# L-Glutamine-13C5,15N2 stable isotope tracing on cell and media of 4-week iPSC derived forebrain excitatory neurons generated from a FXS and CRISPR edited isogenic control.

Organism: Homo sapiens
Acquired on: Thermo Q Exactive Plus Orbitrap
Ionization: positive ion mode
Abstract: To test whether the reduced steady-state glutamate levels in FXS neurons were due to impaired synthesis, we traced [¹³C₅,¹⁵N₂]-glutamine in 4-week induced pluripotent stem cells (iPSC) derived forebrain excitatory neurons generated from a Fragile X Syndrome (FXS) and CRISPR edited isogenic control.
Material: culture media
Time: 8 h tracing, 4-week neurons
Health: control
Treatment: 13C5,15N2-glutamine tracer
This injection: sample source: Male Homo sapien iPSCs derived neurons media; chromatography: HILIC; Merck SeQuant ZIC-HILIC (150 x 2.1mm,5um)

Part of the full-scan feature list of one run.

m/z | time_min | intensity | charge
313.108 | 8.43 | 4.9e6 | -
116.071 | 8.43 | 2.9e6 | -
88.048 | 8.43 | 2.4e6 | -
314.104 | 8.43 | 2.0e6 | -
107.075 | 8.43 | 1.7e6 | -
312.097 | 8.43 | 8.9e5 | -
91.071 | 8.43 | 8.5e5 | -
184.091 | 8.43 | 8.0e5 | -
84.045 | 8.45 | 5.0e6 | -
105.068 | 8.45 | 4.9e6 | -
72.081 | 8.45 | 1.9e6 | -
118.087 | 8.45 | 1.5e6 | -
74.097 | 8.48 | 7.2e6 | -
86.097 | 8.48 | 2.6e6 | -
150.061 | 8.48 | 2.3e6 | -
153.077 | 8.50 | 1.3e7 | -
151.064 | 8.50 | 1.7e6 | -
301.127 | 8.50 | 9.9e5 | -
118.061 | 8.52 | 1.4e7 | 1
150.067 | 8.52 | 4.5e6 | -
106.050 | 8.52 | 3.0e6 | -
76.040 | 8.52 | 1.9e6 | -
184.057 | 8.52 | 1.9e6 | -
222.029 | 8.52 | 1.3e6 | -
148.060 | 8.55 | 2.9e7 | -
149.058 | 8.55 | 9.1e6 | -
149.064 | 8.55 | 8.6e6 | -
151.071 | 8.55 | 8.5e6 | 1
154.074 | 8.55 | 5.6e6 | -
135.067 | 8.55 | 3.9e6 | -
88.058 | 8.55 | 2.8e6 | -
133.060 | 8.55 | 2.7e6 | -
131.053 | 8.55 | 2.5e6 | -
85.048 | 8.55 | 2.0e6 | -
102.055 | 8.55 | 1.9e6 | -
395.161 | 8.55 | 1.7e6 | 1
262.051 | 8.57 | 1.1e7 | 1
130.050 | 8.57 | 9.9e6 | -
84.045 | 8.57 | 5.7e6 | -
88.076 | 8.57 | 3.8e6 | -
152.068 | 8.57 | 3.2e6 | -
399.144 | 8.57 | 2.6e6 | -
184.085 | 8.57 | 2.4e6 | -
86.052 | 8.57 | 2.2e6 | -
85.042 | 8.57 | 2.0e6 | -
132.057 | 8.57 | 1.6e6 | -
83.061 | 8.57 | 1.4e6 | -
166.026 | 8.57 | 1.0e6 | -
106.069 | 8.57 | 9.2e5 | -
87.049 | 8.57 | 8.3e5 | -
184.053 | 8.57 | 8.1e5 | -
206.055 | 8.59 | 6.5e6 | -
216.063 | 8.59 | 3.7e6 | 1
184.073 | 8.62 | 8.7e8 | 1
427.106 | 8.62 | 4.2e6 | -
162.076 | 8.62 | 3.6e6 | -
86.097 | 8.62 | 3.3e6 | 1
185.071 | 8.62 | 3.3e6 | 1
98.985 | 8.62 | 1.4e6 | -
367.139 | 8.64 | 1.1e8 | 1
125.000 | 8.64 | 3.5e6 | -
389.121 | 8.64 | 3.0e6 | 1
550.206 | 8.64 | 2.8e6 | 1
140.011 | 8.64 | 8.9e5 | -
184.080 | 8.66 | 4.6e6 | -
88.076 | 8.66 | 3.6e6 | -
144.066 | 8.66 | 1.9e6 | 1
134.045 | 8.66 | 1.2e6 | -
184.067 | 8.69 | 5.1e6 | -
104.107 | 8.69 | 3.9e6 | -
86.097 | 8.69 | 3.4e6 | -
162.076 | 8.71 | 4.9e6 | 1
116.071 | 8.76 | 3.0e6 | -
104.107 | 8.78 | 2.8e6 | -
114.067 | 8.78 | 2.4e6 | -
131.118 | 8.78 | 1.8e6 | -
74.097 | 8.80 | 6.9e6 | -
88.076 | 8.80 | 4.8e6 | -
72.081 | 8.85 | 1.7e6 | -
428.037 | 8.90 | 1.5e6 | 1
136.064 | 8.90 | 1.2e6 | -
156.077 | 8.92 | 4.7e6 | -
171.149 | 8.95 | 3.3e6 | -
104.107 | 8.95 | 3.2e6 | -
116.071 | 8.95 | 2.9e6 | -
489.115 | 8.95 | 1.1e6 | 1
98.072 | 8.95 | 1.0e6 | 1
83.061 | 8.95 | 9.8e5 | 1
100.113 | 8.97 | 8.8e5 | -
212.043 | 8.99 | 1.5e7 | 1
205.084 | 8.99 | 8.7e5 | -
111.092 | 9.02 | 2.1e6 | -
142.026 | 9.02 | 1.3e6 | -
74.097 | 9.04 | 7.3e6 | -
114.067 | 9.04 | 5.6e6 | 1
88.076 | 9.04 | 5.2e6 | -
83.061 | 9.04 | 9.8e5 | -
74.061 | 9.04 | 9.6e5 | -
211.084 | 9.07 | 1.1e6 | 1
156.077 | 9.11 | 7.0e6 | 1
74.097 | 9.11 | 6.8e6 | -
72.081 | 9.14 | 1.9e6 | -
111.092 | 9.14 | 1.8e6 | -
162.097 | 9.14 | 1.2e6 | -
164.008 | 9.19 | 9.8e5 | -
88.076 | 9.23 | 4.9e6 | -
74.097 | 9.26 | 6.9e6 | -
283.045 | 9.26 | 1.6e6 | 1
142.027 | 9.28 | 9.6e6 | 1
111.092 | 9.33 | 1.8e6 | -
74.097 | 9.40 | 8.0e6 | -
104.107 | 9.43 | 4.5e6 | -
116.071 | 9.45 | 2.7e6 | -
171.149 | 9.57 | 3.4e6 | -
223.075 | 9.57 | 1.8e6 | 1
74.097 | 9.64 | 6.1e6 | -
114.092 | 9.64 | 5.1e6 | 1
105.111 | 9.64 | 3.3e6 | 1
104.107 | 9.67 | 5.6e7 | 1
131.118 | 9.67 | 1.2e7 | 1
100.113 | 9.69 | 8.7e5 | -
171.149 | 9.74 | 3.4e6 | -
123.056 | 9.74 | 2.4e6 | -
90.092 | 9.74 | 1.2e6 | -
405.009 | 9.81 | 8.3e5 | -
508.003 | 9.83 | 7.0e6 | 1
529.971 | 9.83 | 8.7e5 | 1
265.112 | 9.88 | 5.5e6 | 1
122.072 | 9.88 | 1.9e6 | 1
111.092 | 9.88 | 1.9e6 | -
171.149 | 9.91 | 3.4e6 | -
130.159 | 9.91 | 1.4e6 | -
116.071 | 9.96 | 2.6e6 | -
88.076 | 10.03 | 4.7e6 | -
116.071 | 10.03 | 2.8e6 | -
427.095 | 10.12 | 8.6e5 | 1
305.098 | 10.17 | 1.6e7 | 1
350.156 | 10.17 | 1.1e7 | 1
148.061 | 10.17 | 5.5e6 | 1
136.062 | 10.17 | 3.8e6 | 1
327.080 | 10.17 | 3.7e6 | 1
130.050 | 10.17 | 1.1e6 | 1
84.045 | 10.17 | 1.0e6 | 1
171.149 | 10.22 | 3.5e6 | -
130.159 | 10.24 | 1.6e6 | -
242.642 | 10.36 | 1.3e6 | 2
116.071 | 10.39 | 2.9e6 | -
74.097 | 10.63 | 7.6e6 | -
88.076 | 10.63 | 5.4e6 | -
156.077 | 10.68 | 2.1e6 | -
613.159 | 10.70 | 3.3e6 | 1
618.176 | 10.70 | 1.8e6 | -
619.175 | 10.70 | 1.3e6 | 1
616.169 | 10.70 | 1.1e6 | -
74.097 | 10.72 | 8.2e6 | -
111.092 | 10.72 | 2.2e6 | -
222.116 | 10.80 | 4.9e6 | -
267.174 | 10.85 | 9.6e5 | -
130.159 | 10.89 | 1.7e6 | -
97.076 | 10.94 | 7.8e5 | 1
123.056 | 11.04 | 2.6e6 | -
171.149 | 11.09 | 3.8e6 | -
116.071 | 11.11 | 2.9e6 | -
72.081 | 11.11 | 1.8e6 | -
123.056 | 11.18 | 2.5e6 | -
74.097 | 11.21 | 8.3e6 | -
88.076 | 11.21 | 5.8e6 | -
189.160 | 11.25 | 2.0e6 | 1
130.159 | 11.35 | 1.6e6 | -
116.071 | 11.37 | 3.0e6 | -
123.056 | 11.37 | 2.6e6 | -
74.097 | 11.40 | 8.2e6 | -
87.092 | 11.50 | 9.3e5 | -
130.159 | 11.52 | 1.7e6 | -
74.097 | 11.59 | 8.6e6 | -
130.159 | 11.79 | 1.6e6 | -
100.113 | 11.86 | 1.1e6 | -
116.071 | 11.93 | 2.5e6 | -
130.159 | 11.93 | 1.6e6 | -
123.056 | 11.95 | 2.7e6 | -
115.123 | 11.95 | 1.3e6 | -
100.113 | 11.98 | 1.2e6 | -
137.071 | 12.00 | 1.5e8 | -
74.097 | 12.00 | 9.0e6 | -
88.076 | 12.00 | 6.2e6 | -
111.092 | 12.00 | 2.3e6 | -
146.165 | 12.00 | 8.9e5 | -
123.056 | 12.07 | 2.8e6 | -
138.068 | 12.07 | 1.3e6 | -
116.071 | 12.10 | 3.1e6 | -
111.092 | 12.10 | 2.4e6 | -
137.077 | 12.10 | 1.5e6 | -
137.075 | 12.10 | 1.3e6 | -
97.076 | 12.10 | 9.0e5 | -
104.107 | 12.12 | 8.7e5 | -
137.071 | 12.14 | 2.4e8 | 1
74.097 | 12.17 | 1.0e7 | -
138.068 | 12.17 | 1.7e6 | 1
94.066 | 12.19 | 9.8e5 | 1
251.160 | 12.26 | 4.5e6 | 1
